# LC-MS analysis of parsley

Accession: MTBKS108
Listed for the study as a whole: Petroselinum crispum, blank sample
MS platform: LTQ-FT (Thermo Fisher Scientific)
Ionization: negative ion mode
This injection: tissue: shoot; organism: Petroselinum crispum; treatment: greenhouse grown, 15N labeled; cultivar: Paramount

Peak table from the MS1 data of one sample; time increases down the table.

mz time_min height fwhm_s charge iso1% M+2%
629.245 39.71 1.7e5 12 1 25 5
381.177 39.75 3.4e5 14 1 14 2
427.182 39.75 2.2e5 16 1 17 1
889.392 39.75 1.1e5 14 1 38 21
507.208 39.78 1.1e6 19 1 21 2
461.203 39.78 2.5e5 17 1 17 2
531.136 39.82 2.2e5 19 1 19 3
725.156 39.86 5.5e5 13 1 30 6
681.167 39.86 1.6e5 15 1 32 6
523.204 39.99 1.9e5 31 1 22 2
477.198 39.99 1.1e5 29 1 21 -
427.219 40.03 1.5e5 15 1 16 -
695.219 40.06 2.3e5 15 1 29 6
505.193 40.14 4.5e5 17 1 20 -
725.156 40.21 4.7e5 15 1 31 6
503.177 40.21 3.0e5 15 1 18 3
433.208 40.24 2.3e5 17 1 16 -
509.224 40.35 1.0e6 15 1 21 2
553.193 40.35 1.4e5 15 1 24 4
463.218 40.38 5.9e5 15 1 19 1
381.177 40.45 1.8e5 12 1 13 -
427.182 40.45 1.1e5 15 1 16 -
379.161 40.52 1.0e5 15 1 14 -
497.224 40.59 1.1e5 15 1 21 -
503.141 40.63 2.1e5 22 1 17 -
365.182 40.63 1.9e5 13 1 12 -
569.209 40.63 1.1e5 17 1 22 -
583.203 40.70 4.5e5 15 1 28 4
549.183 40.74 2.2e5 13 1 17 3
463.219 40.81 3.9e5 15 1 18 2
441.231 40.81 1.4e5 13 1 23 -
781.145 40.88 1.2e6 15 1 33 6
433.208 40.88 2.6e5 15 1 17 -
825.376 40.91 1.4e5 13 1 35 9
693.167 40.91 1.4e5 15 1 30 6
749.360 40.91 1.3e5 11 1 35 8
361.150 40.99 6.5e5 16 - - -
775.303 40.99 2.1e5 12 1 35 6
723.308 40.99 1.4e5 11 1 27 -
369.156 41.03 1.6e5 16 1 17 -
811.192 41.07 4.7e5 11 1 33 7
509.224 41.21 5.7e5 18 1 22 -
811.156 41.25 6.1e5 16 1 33 7
367.104 41.40 2.5e5 16 1 12 -
411.094 41.40 2.3e5 19 1 14 2
823.194 41.40 1.2e5 14 1 35 8
441.231 41.43 1.8e5 14 1 21 -
547.240 41.43 1.2e5 19 1 23 4
827.261 41.53 1.8e5 12 1 34 5
589.177 41.56 4.3e5 20 1 22 3
415.161 41.60 5.0e5 14 1 16 1
461.167 41.60 4.5e5 14 1 17 1
463.219 41.66 1.1e5 18 - - -
507.208 41.73 1.9e6 14 1 21 2
461.203 41.73 7.8e5 16 1 18 1
969.418 41.73 1.8e5 12 1 44 17
973.355 41.73 1.4e5 12 1 41 13
769.350 41.76 1.2e5 12 1 35 7
901.392 41.80 2.0e5 12 1 37 10
439.182 41.83 4.7e5 14 1 15 1
523.219 41.92 1.5e5 14 1 21 -
345.156 41.96 2.4e5 16 1 13 -
391.161 42.00 3.7e5 16 1 15 1
717.261 42.00 1.2e5 12 1 34 7
679.152 42.00 1.1e5 12 1 28 -
371.099 42.03 2.7e5 16 1 14 -
609.146 42.09 5.2e5 14 1 24 4
517.156 42.20 1.0e6 22 1 20 2
509.224 42.23 5.5e5 15 1 17 2
463.219 42.23 4.5e5 15 1 18 1
377.182 42.34 1.2e5 12 1 12 -
523.204 42.37 1.6e5 13 1 26 -
505.193 42.40 2.3e5 13 1 20 -
459.188 42.40 1.7e5 11 1 18 -
749.230 42.44 2.6e5 13 1 29 7
597.183 42.48 1.3e6 15 1 28 4
326.097 42.48 6.1e5 7 - - -
849.304 42.48 1.2e5 13 1 41 8
785.287 42.52 1.2e6 13 1 32 3
923.283 42.52 1.1e6 13 1 39 10
789.319 42.52 2.2e5 19 1 36 7
741.262 42.52 1.5e5 23 1 34 -
779.335 42.52 1.4e5 13 1 38 7
827.262 42.52 1.1e5 16 1 35 14
743.276 42.59 1.9e6 18 1 36 7
162.547 42.59 1.9e5 23 2 13 -
651.193 42.62 1.3e7 18 1 31 7
325.093 42.62 9.2e6 23 - - -
217.068 42.62 5.1e5 16 - - -
108.365 42.62 3.4e5 23 3 11 -
325.601 42.62 2.9e5 18 2 30 -
325.597 42.62 2.6e5 16 2 34 -
915.279 42.62 2.6e5 14 1 42 9
162.547 42.62 2.2e5 14 2 11 -
589.178 42.62 1.1e5 16 1 27 -
769.221 42.66 1.3e5 18 1 37 9
787.303 42.70 5.2e5 29 1 32 5
797.288 42.70 2.6e5 14 1 30 -
162.548 42.70 2.1e5 18 2 11 -
737.194 42.74 2.7e5 28 1 29 5
